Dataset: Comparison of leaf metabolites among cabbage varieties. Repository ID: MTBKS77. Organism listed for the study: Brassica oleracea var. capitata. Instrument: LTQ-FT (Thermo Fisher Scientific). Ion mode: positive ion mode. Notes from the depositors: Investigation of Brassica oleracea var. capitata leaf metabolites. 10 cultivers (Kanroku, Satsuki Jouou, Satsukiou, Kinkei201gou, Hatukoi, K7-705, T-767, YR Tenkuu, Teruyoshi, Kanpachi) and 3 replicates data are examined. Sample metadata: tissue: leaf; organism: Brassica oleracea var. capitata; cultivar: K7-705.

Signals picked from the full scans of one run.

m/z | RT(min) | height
309.986 | 55.61 | 3.0e4
810.476 | 55.61 | 2.2e4
610.241 | 55.61 | 2.1e4
497.746 | 55.61 | 1.3e4
627.283 | 55.61 | 1.1e4
265.954 | 55.63 | 3.8e4
1125.620 | 55.66 | 1.2e4
1217.472 | 55.66 | 1.0e4
269.948 | 55.73 | 3.0e4
819.917 | 55.73 | 2.3e4
821.909 | 55.73 | 1.6e4
570.325 | 55.75 | 4.8e4
818.397 | 55.75 | 4.0e4
609.314 | 55.75 | 3.8e4
377.041 | 55.75 | 3.3e4
657.266 | 55.75 | 3.3e4
555.307 | 55.75 | 3.1e4
265.948 | 55.75 | 2.0e4
1103.614 | 55.75 | 1.6e4
811.960 | 55.75 | 1.4e4
540.598 | 55.75 | 1.3e4
809.413 | 55.75 | 1.1e4
611.309 | 55.75 | 1.0e4
625.254 | 55.75 | 9.9e3
534.936 | 55.78 | 4.4e4
818.370 | 55.78 | 3.3e4
1219.562 | 55.78 | 3.3e4
1362.765 | 55.78 | 3.0e4
1120.729 | 55.78 | 2.6e4
1495.703 | 55.78 | 2.4e4
1116.058 | 55.78 | 2.3e4
540.594 | 55.78 | 2.1e4
608.275 | 55.80 | 3.6e4
545.945 | 55.80 | 3.5e4
1080.889 | 55.80 | 3.4e4
640.287 | 55.80 | 3.2e4
608.266 | 55.80 | 1.9e4
378.025 | 55.80 | 1.8e4
810.978 | 55.80 | 1.5e4
1335.870 | 55.80 | 1.1e4
1114.986 | 55.80 | 1.0e4
309.986 | 55.83 | 3.7e4
269.948 | 55.83 | 3.5e4
625.265 | 55.83 | 2.1e4
808.409 | 55.83 | 1.6e4
611.300 | 55.83 | 1.5e4
812.422 | 55.85 | 5.4e4
610.306 | 55.85 | 3.8e4
579.271 | 55.85 | 3.2e4
313.992 | 55.85 | 2.9e4
1217.475 | 55.85 | 7.4e3
1123.719 | 55.87 | 3.7e4
265.952 | 55.87 | 3.1e4
611.263 | 55.87 | 2.9e4
1081.223 | 55.87 | 2.7e4
1102.774 | 55.87 | 2.4e4
818.869 | 55.87 | 2.3e4
812.922 | 55.87 | 2.3e4
627.284 | 55.87 | 1.8e4
267.953 | 55.87 | 1.7e4
610.318 | 55.87 | 1.4e4
609.324 | 55.87 | 1.3e4
1102.620 | 55.95 | 2.1e4
534.937 | 55.97 | 3.8e4
307.989 | 55.97 | 3.4e4
810.477 | 55.97 | 1.9e4
223.607 | 55.97 | 1.6e4
1118.652 | 55.97 | 8.5e3
1125.731 | 55.97 | 6.8e3
810.826 | 56.02 | 1.5e4
811.944 | 56.02 | 1.3e4
380.031 | 56.12 | 3.7e4
313.992 | 56.12 | 3.3e4
1080.219 | 56.12 | 3.2e4
818.371 | 56.12 | 2.6e4
821.408 | 56.12 | 2.4e4
308.997 | 56.12 | 2.0e4
829.891 | 56.12 | 2.0e4
812.376 | 56.12 | 1.5e4
223.599 | 56.12 | 1.1e4
834.364 | 56.15 | 7.2e3
819.401 | 56.20 | 1.3e4
378.040 | 56.22 | 9.0e3
613.276 | 56.25 | 1.0e4
834.390 | 56.25 | 9.6e3
223.612 | 56.25 | 7.5e3
1080.890 | 56.27 | 2.4e4
1360.712 | 56.27 | 9.0e3
377.042 | 56.30 | 3.0e4
1123.648 | 56.30 | 2.8e4
609.220 | 56.30 | 1.4e4
546.279 | 56.30 | 1.3e4
843.458 | 56.30 | 9.0e3
1218.518 | 56.30 | 7.2e3
380.032 | 56.32 | 4.6e4
307.989 | 56.32 | 2.6e4
535.272 | 56.32 | 1.9e4
829.392 | 56.32 | 1.5e4
540.622 | 56.32 | 1.3e4
553.263 | 56.32 | 1.1e4
306.981 | 56.32 | 9.4e3
810.303 | 56.32 | 9.1e3
810.287 | 56.32 | 7.8e3
1335.877 | 56.32 | 6.8e3
611.268 | 56.35 | 1.1e4
540.930 | 56.35 | 8.1e3
1233.549 | 56.35 | 7.4e3
1115.023 | 56.35 | 7.4e3
541.282 | 56.45 | 4.1e4
307.989 | 56.45 | 2.3e4
309.986 | 56.45 | 2.2e4
642.275 | 56.45 | 1.7e4
308.977 | 56.45 | 1.6e4
540.595 | 56.45 | 1.5e4
541.617 | 56.45 | 1.3e4
625.256 | 56.45 | 1.0e4
1122.554 | 56.45 | 1.0e4
280.006 | 56.45 | 8.4e3
381.036 | 56.45 | 6.9e3
609.230 | 56.47 | 3.0e4
269.948 | 56.47 | 2.8e4
313.992 | 56.47 | 2.0e4
818.397 | 56.47 | 2.0e4
311.006 | 56.52 | 1.1e4
812.423 | 56.57 | 5.0e4
534.937 | 56.57 | 4.0e4
811.904 | 56.57 | 3.2e4
608.274 | 56.57 | 3.1e4
269.948 | 56.57 | 2.4e4
640.288 | 56.57 | 2.3e4
570.827 | 56.57 | 2.3e4
1080.219 | 56.57 | 2.2e4
818.369 | 56.57 | 1.8e4
555.307 | 56.57 | 1.5e4
1361.209 | 56.57 | 1.1e4
1280.555 | 56.57 | 1.0e4
378.044 | 56.57 | 1.0e4
223.605 | 56.57 | 1.0e4
834.868 | 56.57 | 9.7e3
282.003 | 56.57 | 8.0e3
1121.730 | 56.57 | 7.1e3
810.340 | 56.59 | 5.4e4
308.007 | 56.59 | 3.5e4
307.989 | 56.59 | 2.9e4
810.477 | 56.59 | 1.5e4
306.980 | 56.59 | 1.2e4
1103.638 | 56.59 | 8.4e3
380.032 | 56.70 | 3.0e4
579.270 | 56.70 | 2.6e4
1495.703 | 56.70 | 2.2e4
1123.720 | 56.70 | 1.9e4
810.325 | 56.70 | 1.8e4
611.300 | 56.70 | 1.5e4
404.706 | 56.70 | 1.1e4
818.436 | 56.70 | 1.1e4
609.208 | 56.70 | 1.0e4
623.260 | 56.70 | 9.4e3
540.957 | 56.70 | 7.8e3
609.329 | 56.70 | 7.6e3
818.897 | 56.72 | 1.7e4
236.179 | 56.72 | 9.6e3
645.266 | 56.77 | 8.6e3
267.951 | 56.82 | 4.2e4
1102.621 | 56.87 | 3.9e4
834.910 | 56.87 | 3.9e4
811.901 | 56.87 | 3.7e4
1495.693 | 56.87 | 3.2e4
541.282 | 56.87 | 3.2e4
269.948 | 56.87 | 3.1e4
310.994 | 56.87 | 3.0e4
811.877 | 56.87 | 3.0e4
497.746 | 56.87 | 2.7e4
818.369 | 56.87 | 2.5e4
1123.053 | 56.87 | 1.7e4
308.997 | 56.87 | 1.6e4
